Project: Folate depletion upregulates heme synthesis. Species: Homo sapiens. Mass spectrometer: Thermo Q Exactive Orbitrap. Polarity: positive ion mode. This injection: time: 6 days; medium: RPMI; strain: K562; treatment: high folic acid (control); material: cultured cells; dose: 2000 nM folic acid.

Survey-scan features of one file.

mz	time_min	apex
120.066	4.44	2.2e6
169.061	4.44	1.6e6
220.118	4.48	1.2e8
202.108	4.48	3.7e6
204.051	4.48	2.0e6
227.085	4.52	4.2e6
245.096	4.55	2.7e7
186.076	4.55	3.2e6
302.087	4.55	2.1e6
267.077	4.55	1.9e6
117.085	4.59	1.9e7
171.040	4.59	2.6e6
359.059	4.59	1.8e6
188.056	4.62	7.1e7
171.029	4.62	2.7e7
143.034	4.62	7.6e6
241.155	4.62	2.7e6
111.008	4.62	2.7e6
212.056	4.62	2.1e6
129.066	4.66	9.5e6
386.072	4.66	4.7e6
126.019	4.69	4.4e6
158.045	4.69	2.4e6
155.045	4.73	4.8e6
315.082	4.73	1.9e6
192.087	4.77	7.2e6
216.051	4.77	6.7e6
166.087	4.80	7.7e7
120.081	4.80	7.0e7
201.087	4.80	3.8e7
129.105	4.80	5.8e6
223.069	4.80	4.0e6
103.054	4.80	2.3e6
172.107	4.80	2.0e6
176.114	4.84	8.1e6
165.066	4.84	1.9e6
126.101	4.84	1.6e6
141.030	4.91	2.9e6
256.082	4.91	1.9e6
242.066	4.95	1.1e7
150.076	4.95	7.6e6
343.114	4.95	1.9e6
246.061	4.98	4.4e6
204.087	5.06	1.8e6
183.077	5.13	5.7e6
317.098	5.13	2.2e6
173.092	5.31	7.3e7
132.102	5.31	3.2e7
247.093	5.31	5.8e6
104.071	5.31	2.8e6
155.082	5.31	2.7e6
129.066	5.34	2.2e7
86.097	5.34	2.0e7
173.056	5.34	2.6e6
111.056	5.38	3.8e7
86.097	5.45	3.3e7
133.105	5.45	6.5e6
139.119	5.45	3.8e6
308.098	5.45	2.6e6
148.061	5.49	2.2e6
159.077	5.52	4.1e6
171.077	5.52	3.1e6
184.024	5.63	7.6e6
204.123	5.63	2.7e6
186.076	5.67	2.3e6
86.097	5.78	2.0e7
162.076	5.78	6.0e6
259.093	5.78	4.3e6
277.103	5.78	2.1e6
86.097	5.85	3.7e7
132.102	5.89	8.3e7
173.056	5.89	4.9e6
195.038	5.89	3.5e6
139.119	5.89	3.4e6
304.150	5.89	2.6e6
224.017	5.89	1.7e6
118.086	5.92	5.4e7
231.098	6.14	7.1e6
173.056	6.14	7.0e6
150.059	6.17	2.0e7
188.071	6.17	1.3e7
205.098	6.17	8.8e6
133.032	6.17	6.0e6
218.114	6.17	3.1e6
253.080	6.17	2.4e6
185.056	6.21	2.2e6
203.103	6.25	2.9e7
124.087	6.39	2.0e6
159.077	6.43	5.7e6
141.066	6.50	6.3e6
130.050	6.57	8.0e6
242.114	6.57	2.6e6
329.050	6.61	1.0e8
374.108	6.61	5.6e7
271.093	6.61	3.7e7
346.077	6.61	2.2e7
171.040	6.61	4.7e6
127.050	6.61	3.0e6
201.087	6.61	3.0e6
109.040	6.61	2.4e6
